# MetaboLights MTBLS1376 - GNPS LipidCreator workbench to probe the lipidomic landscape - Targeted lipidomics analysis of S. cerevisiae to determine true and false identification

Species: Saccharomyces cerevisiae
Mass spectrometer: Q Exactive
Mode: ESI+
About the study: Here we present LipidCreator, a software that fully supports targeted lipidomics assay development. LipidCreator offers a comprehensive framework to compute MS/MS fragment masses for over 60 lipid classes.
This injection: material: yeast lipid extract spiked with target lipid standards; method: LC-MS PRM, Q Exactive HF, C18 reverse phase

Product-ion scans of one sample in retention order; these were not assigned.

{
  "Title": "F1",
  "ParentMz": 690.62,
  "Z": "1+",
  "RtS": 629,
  "peaks": [[690.51, 100], [521.45, 2], [303.49, 2], [280.26, 10], [184.07, 33]]
}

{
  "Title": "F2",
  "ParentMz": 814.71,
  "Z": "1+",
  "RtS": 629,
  "peaks": [[493.82, 5], [452.03, 5], [278.98, 5], [275.22, 5], [211.72, 47], [211.70, 97], [184.07, 100], [177.68, 4], [172.02, 6], [166.29, 4], [163.79, 5], [161.50, 4], [147.07, 4], [143.50, 5], [139.13, 5], [102.71, 4], [93.52, 4], [91.91, 5], [85.70, 4], [77.75, 5], [77.16, 5], [76.88, 5], [74.25, 5], [72.08, 9], [70.65, 5], [64.97, 4], [63.01, 4], [59.75, 4], [57.40, 4]]
}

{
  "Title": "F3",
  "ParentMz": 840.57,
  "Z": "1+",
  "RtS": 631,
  "peaks": [[711.75, 21], [644.77, 23], [546.79, 100], [528.78, 27], [408.31, 6], [372.15, 6], [313.29, 7], [290.71, 6], [259.42, 7], [184.07, 12], [165.71, 6], [155.80, 5], [146.83, 6], [145.70, 5], [129.24, 6], [111.78, 6], [107.83, 7], [97.16, 6], [84.24, 6], [80.66, 6], [77.02, 5], [76.76, 6], [74.71, 6], [73.62, 5], [71.01, 6], [70.54, 6], [70.50, 6], [64.94, 6], [62.85, 6]]
}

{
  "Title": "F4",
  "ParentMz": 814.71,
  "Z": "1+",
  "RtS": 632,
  "peaks": [[547.32, 4], [211.71, 100], [211.70, 21], [203.38, 4], [184.07, 53], [72.08, 5], [71.66, 4]]
}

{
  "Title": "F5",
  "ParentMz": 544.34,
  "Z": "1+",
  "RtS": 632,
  "peaks": [[444.30, 5], [303.47, 23], [211.79, 50], [211.77, 100], [189.37, 6], [137.51, 5], [131.71, 4], [125.23, 4], [120.85, 6], [111.67, 5], [90.79, 5], [88.02, 5], [84.46, 5], [79.56, 5], [78.58, 5], [77.10, 6], [77.10, 5], [70.68, 5], [69.10, 5], [61.86, 6], [54.69, 5], [50.87, 5]]
}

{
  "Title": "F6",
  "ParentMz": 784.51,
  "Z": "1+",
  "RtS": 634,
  "peaks": [[531.35, 5], [530.51, 5], [498.82, 5], [346.88, 5], [249.01, 5], [211.97, 39], [211.96, 100], [211.94, 30], [211.94, 28], [211.92, 40], [211.89, 5], [184.07, 18], [166.90, 5], [106.73, 5], [94.81, 4], [71.33, 5], [71.31, 5], [65.69, 5], [65.56, 5], [65.55, 5], [65.14, 5], [62.98, 5], [55.10, 5]]
}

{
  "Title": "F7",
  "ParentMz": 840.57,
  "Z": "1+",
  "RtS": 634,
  "peaks": [[734.25, 5], [712.05, 9], [711.99, 7], [644.76, 23], [619.22, 6], [546.79, 100], [528.78, 12], [524.45, 6], [426.77, 5], [296.82, 6], [233.79, 6], [231.70, 5], [90.30, 6], [76.94, 5], [74.09, 6], [67.76, 5], [64.97, 5], [62.49, 6]]
}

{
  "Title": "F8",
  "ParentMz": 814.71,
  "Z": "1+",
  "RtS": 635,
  "peaks": [[303.47, 19], [223.80, 5], [211.97, 61], [211.95, 100], [211.94, 34], [211.92, 34], [203.60, 5], [193.89, 6], [193.51, 5], [191.04, 6], [189.96, 5], [184.07, 68], [161.93, 5], [142.15, 5], [129.43, 6], [77.24, 4], [72.08, 6], [65.51, 6], [59.85, 5], [58.03, 6]]
}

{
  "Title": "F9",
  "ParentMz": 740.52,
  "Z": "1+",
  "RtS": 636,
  "peaks": [[517.57, 5], [432.99, 5], [411.11, 5], [303.49, 19], [293.89, 5], [269.27, 5], [211.97, 58], [211.95, 100], [211.94, 29], [211.93, 29], [211.91, 10], [184.07, 24], [128.21, 5], [125.05, 5], [85.15, 5], [79.35, 4], [77.72, 6], [75.90, 5], [71.12, 5], [66.98, 5], [65.52, 5], [60.37, 4], [53.91, 4], [52.84, 5]]
}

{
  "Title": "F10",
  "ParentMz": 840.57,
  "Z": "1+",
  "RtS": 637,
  "peaks": [[712.62, 17], [644.77, 19], [546.79, 100], [528.78, 19], [392.93, 4], [379.00, 5], [267.84, 4], [232.94, 4], [200.67, 4], [184.07, 7], [164.42, 4], [97.44, 4], [97.31, 4]]
}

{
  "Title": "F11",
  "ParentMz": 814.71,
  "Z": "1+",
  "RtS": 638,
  "peaks": [[629.73, 5], [503.75, 4], [423.08, 5], [222.33, 4], [211.71, 100], [211.70, 38], [184.07, 69], [169.17, 4], [113.29, 5], [110.85, 4], [97.30, 4], [88.54, 5], [87.57, 4], [80.52, 5], [77.99, 4], [65.00, 4], [64.94, 5], [57.93, 4]]
}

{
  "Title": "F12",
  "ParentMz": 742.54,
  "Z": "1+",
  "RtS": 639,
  "peaks": [[742.60, 12], [573.49, 12], [546.79, 100], [546.10, 5], [528.78, 67], [516.47, 6], [384.50, 6], [370.48, 6], [242.17, 5], [222.01, 7], [211.96, 97], [211.95, 75], [211.93, 45], [211.90, 10], [208.00, 55], [200.82, 5], [191.22, 6], [181.12, 4], [173.62, 6], [173.12, 5], [171.56, 5], [168.62, 5], [145.86, 5], [135.92, 5], [110.33, 7], [109.08, 6], [97.12, 5], [73.91, 5], [73.66, 6], [71.34, 6], [71.32, 5], [65.64, 5], [65.63, 5], [63.98, 5], [63.02, 5]]
}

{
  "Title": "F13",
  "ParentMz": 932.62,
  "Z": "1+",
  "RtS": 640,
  "peaks": [[907.19, 6], [856.79, 6], [679.28, 6], [638.74, 19], [604.36, 7], [540.78, 7], [366.99, 6], [285.82, 6], [230.01, 7], [211.97, 58], [211.96, 100], [211.94, 39], [211.92, 51], [211.90, 5], [167.07, 5], [80.61, 5], [79.82, 5], [78.58, 5], [77.73, 6], [76.87, 5], [71.05, 5], [70.89, 5]]
}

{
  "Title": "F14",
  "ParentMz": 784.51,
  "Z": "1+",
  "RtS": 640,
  "peaks": [[784.50, 8], [768.62, 6], [712.35, 16], [677.34, 5], [567.56, 5], [524.48, 68], [523.47, 8], [372.66, 5], [238.03, 8], [237.03, 28], [236.03, 79], [205.72, 5], [184.07, 21], [182.56, 5], [117.07, 20], [116.07, 100], [114.78, 4], [95.59, 5], [83.01, 5], [73.81, 4], [72.20, 6], [70.61, 5], [64.96, 5], [63.18, 5], [62.44, 6], [56.45, 4]]
}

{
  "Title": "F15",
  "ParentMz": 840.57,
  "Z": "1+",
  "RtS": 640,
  "peaks": [[712.39, 14], [712.33, 7], [644.76, 9], [626.75, 11], [546.79, 100], [528.78, 26], [481.70, 6], [447.84, 6], [430.42, 6], [412.18, 6], [303.47, 24], [210.65, 6], [184.07, 9], [165.56, 5], [141.44, 6], [92.89, 5], [83.17, 6], [78.24, 6], [77.10, 5], [70.57, 6], [65.79, 6], [64.93, 6]]
}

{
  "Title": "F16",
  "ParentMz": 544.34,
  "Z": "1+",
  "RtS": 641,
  "peaks": [[303.47, 15], [211.78, 100], [70.62, 4]]
}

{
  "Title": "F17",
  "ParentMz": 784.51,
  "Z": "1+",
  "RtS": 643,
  "peaks": [[784.50, 5], [712.85, 4], [524.48, 100], [523.47, 19], [238.03, 5], [237.03, 6], [236.03, 28], [117.07, 6], [116.07, 28]]
}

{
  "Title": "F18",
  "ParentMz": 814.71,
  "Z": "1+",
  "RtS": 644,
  "peaks": [[814.55, 29], [755.48, 75], [631.49, 22], [303.49, 8], [211.71, 100], [184.07, 41], [86.10, 11]]
}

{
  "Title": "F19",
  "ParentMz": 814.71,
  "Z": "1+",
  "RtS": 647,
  "peaks": [[814.56, 33], [755.48, 100], [631.49, 38], [303.49, 5], [211.71, 64], [184.07, 23], [86.10, 11]]
}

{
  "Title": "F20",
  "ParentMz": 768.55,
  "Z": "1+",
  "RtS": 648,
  "peaks": [[686.31, 7], [604.23, 6], [524.45, 6], [474.83, 9], [376.85, 6], [326.98, 5], [313.56, 6], [222.01, 77], [211.97, 19], [211.97, 43], [211.96, 57], [211.95, 44], [211.93, 43], [211.92, 100], [208.00, 11], [164.84, 5], [163.99, 5], [114.89, 5], [100.99, 5], [82.11, 5], [68.41, 7], [61.38, 5], [61.37, 5], [60.81, 5]]
}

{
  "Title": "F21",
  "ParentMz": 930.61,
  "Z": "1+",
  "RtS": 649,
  "peaks": [[926.72, 6], [648.17, 6], [545.16, 6], [211.97, 26], [211.96, 63], [211.95, 71], [211.94, 34], [211.93, 100], [211.91, 34], [211.89, 6], [197.00, 6], [184.07, 6], [154.35, 7], [135.12, 6], [102.47, 6], [98.57, 5], [90.38, 6], [89.52, 6], [85.36, 5], [85.16, 5], [68.45, 6], [68.44, 6], [68.36, 5], [68.19, 6]]
}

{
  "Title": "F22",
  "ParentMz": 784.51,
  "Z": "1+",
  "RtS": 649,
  "peaks": [[549.49, 5], [524.48, 100], [523.47, 20], [235.99, 15]]
}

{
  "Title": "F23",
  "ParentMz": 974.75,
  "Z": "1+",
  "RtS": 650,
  "peaks": [[974.44, 11], [854.48, 51], [821.39, 6], [791.04, 6], [785.28, 6], [517.79, 5], [460.29, 7], [441.07, 6], [359.24, 6], [350.47, 6], [319.19, 5], [286.99, 7], [249.86, 6], [245.77, 6], [222.88, 6], [216.23, 6], [211.98, 13], [211.97, 37], [211.96, 72], [211.95, 69], [211.93, 39], [211.92, 100], [185.46, 5], [128.55, 6], [126.13, 5], [124.70, 6], [107.80, 6], [74.39, 6], [71.42, 7], [71.07, 7], [70.30, 7]]
}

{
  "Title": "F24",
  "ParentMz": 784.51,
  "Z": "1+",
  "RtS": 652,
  "peaks": [[549.49, 18], [524.48, 100], [523.47, 21], [236.03, 11], [235.99, 49], [184.07, 4], [116.07, 9]]
}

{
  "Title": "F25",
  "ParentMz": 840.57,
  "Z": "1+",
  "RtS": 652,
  "peaks": [[840.57, 35], [781.50, 100], [712.92, 15], [657.51, 55], [549.49, 21], [546.79, 11], [434.13, 6], [374.35, 6], [184.07, 13], [152.22, 6], [148.71, 5], [121.63, 6], [120.78, 6], [109.43, 7], [104.88, 7], [102.95, 6], [97.48, 5], [96.45, 5], [86.10, 6], [73.70, 6], [73.69, 5], [67.22, 5]]
}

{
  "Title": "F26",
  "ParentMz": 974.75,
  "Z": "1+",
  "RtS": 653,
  "peaks": [[974.44, 33], [854.48, 100], [839.98, 5], [712.74, 6], [712.68, 9], [303.49, 25], [286.99, 18], [139.00, 4], [133.33, 5], [111.64, 4], [87.24, 4], [80.58, 4], [67.77, 4], [67.71, 4]]
}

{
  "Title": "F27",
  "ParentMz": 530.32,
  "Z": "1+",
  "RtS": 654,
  "peaks": [[530.37, 8], [495.44, 17], [489.91, 4], [485.35, 8], [359.21, 29], [341.30, 4], [291.23, 6], [273.50, 4], [257.21, 6], [211.98, 6], [211.97, 13], [211.96, 22], [211.95, 21], [211.95, 24], [211.94, 16], [211.92, 100], [184.97, 4], [133.09, 4], [130.73, 4], [112.04, 4], [81.35, 4]]
}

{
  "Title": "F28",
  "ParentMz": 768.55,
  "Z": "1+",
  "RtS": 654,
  "peaks": [[768.48, 6], [712.83, 12], [303.49, 13], [222.01, 100]]
}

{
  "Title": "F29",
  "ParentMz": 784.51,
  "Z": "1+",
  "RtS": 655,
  "peaks": [[711.81, 9], [549.49, 22], [524.48, 100], [523.47, 15], [236.03, 4], [235.99, 63], [184.07, 16], [116.07, 10]]
}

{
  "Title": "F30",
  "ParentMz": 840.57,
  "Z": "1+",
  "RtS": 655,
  "peaks": [[840.57, 34], [781.50, 100], [711.83, 6], [657.51, 39], [549.49, 98], [303.47, 16], [184.07, 19], [86.10, 14]]
}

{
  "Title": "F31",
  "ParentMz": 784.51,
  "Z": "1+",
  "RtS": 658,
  "peaks": [[784.49, 6], [571.47, 8], [549.49, 25], [524.47, 84], [523.47, 21], [513.71, 5], [463.71, 4], [428.72, 5], [361.34, 4], [358.57, 5], [333.30, 4], [237.03, 5], [236.03, 44], [235.99, 64], [211.97, 9], [211.96, 8], [211.95, 17], [211.94, 17], [211.92, 100], [211.91, 41], [211.90, 7], [203.70, 5], [184.07, 47], [132.03, 4], [122.34, 4], [116.07, 31], [104.07, 5], [103.56, 4], [97.45, 5], [74.94, 4], [66.85, 5], [63.05, 4], [60.65, 4], [60.41, 4], [57.83, 4], [56.76, 5]]
}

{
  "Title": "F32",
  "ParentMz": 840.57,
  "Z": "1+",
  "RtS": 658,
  "peaks": [[840.65, 5], [840.57, 43], [781.50, 100], [712.60, 10], [699.52, 4], [657.51, 44], [549.49, 76], [184.07, 10], [86.10, 15]]
}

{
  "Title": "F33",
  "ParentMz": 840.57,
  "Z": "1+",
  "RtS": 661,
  "peaks": [[840.57, 41], [781.50, 100], [712.61, 9], [657.51, 37], [549.49, 31], [184.07, 6], [86.10, 12]]
}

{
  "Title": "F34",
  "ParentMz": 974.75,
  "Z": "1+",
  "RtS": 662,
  "peaks": [[974.44, 41], [914.30, 6], [854.48, 100], [712.61, 9], [712.54, 11], [695.90, 6], [575.50, 7], [505.58, 5], [496.41, 5], [473.41, 5], [459.49, 5], [381.96, 6], [345.73, 5], [317.68, 5], [286.99, 19], [282.03, 5], [268.60, 5], [266.99, 5], [261.82, 6], [228.34, 5], [204.98, 6], [131.37, 5], [128.13, 5], [103.51, 5], [102.20, 5], [96.53, 5], [73.75, 6], [67.65, 6], [67.64, 4], [67.59, 5]]
}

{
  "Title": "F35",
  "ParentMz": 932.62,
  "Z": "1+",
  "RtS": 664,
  "peaks": [[800.92, 5], [479.86, 5], [444.74, 6], [228.38, 4], [211.97, 13], [211.96, 18], [211.95, 19], [211.94, 21], [211.93, 23], [211.92, 100], [211.91, 35], [200.76, 4], [193.30, 4], [126.45, 4], [120.46, 4], [119.63, 4], [114.38, 4], [79.73, 5], [77.88, 4], [77.70, 4], [68.58, 4]]
}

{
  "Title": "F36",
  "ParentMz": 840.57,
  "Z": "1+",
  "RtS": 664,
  "peaks": [[840.57, 40], [816.02, 6], [781.50, 100], [781.42, 7], [711.98, 19], [657.51, 35], [581.46, 5], [549.49, 9], [546.79, 7], [341.31, 7], [312.40, 5], [303.46, 12], [271.82, 4], [268.33, 4], [184.07, 24], [163.34, 5], [144.94, 5], [127.62, 4], [125.68, 4], [86.10, 16], [80.69, 4], [68.38, 5]]
}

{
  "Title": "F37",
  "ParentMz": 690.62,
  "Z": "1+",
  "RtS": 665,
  "peaks": [[690.50, 100], [690.41, 83], [575.50, 3], [547.47, 25], [436.96, 2], [391.44, 2], [303.49, 6], [253.25, 2], [211.97, 3], [211.96, 9], [211.95, 7], [211.94, 8], [211.94, 10], [211.93, 26], [211.91, 24], [210.97, 2], [184.07, 11], [138.11, 2], [136.73, 2], [129.52, 1], [126.09, 2], [109.32, 2], [96.07, 2], [75.35, 2], [71.38, 2], [71.28, 2], [71.15, 2], [69.51, 2], [68.37, 2], [65.38, 2], [63.03, 1], [54.89, 1]]
}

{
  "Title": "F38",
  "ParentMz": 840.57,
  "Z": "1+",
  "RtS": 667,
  "peaks": [[840.57, 21], [801.98, 5], [781.50, 59], [711.56, 5], [657.51, 9], [546.79, 10], [465.40, 4], [452.62, 5], [398.51, 4], [341.30, 9], [211.97, 20], [211.96, 24], [211.95, 24], [211.94, 28], [211.93, 33], [211.92, 100], [184.07, 26], [144.16, 4], [126.38, 5], [72.09, 4], [71.32, 4], [65.67, 6], [64.98, 5], [63.01, 6]]
}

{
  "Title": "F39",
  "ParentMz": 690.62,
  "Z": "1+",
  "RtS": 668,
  "peaks": [[690.57, 2], [690.50, 50], [690.41, 100], [547.47, 51], [303.50, 6], [184.07, 3]]
}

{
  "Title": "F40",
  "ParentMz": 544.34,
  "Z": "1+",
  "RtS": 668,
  "peaks": [[507.23, 4], [444.35, 4], [280.41, 4], [211.97, 17], [211.96, 22], [211.95, 25], [211.94, 20], [211.92, 100], [211.90, 7], [117.39, 4], [61.51, 4], [55.28, 5]]
}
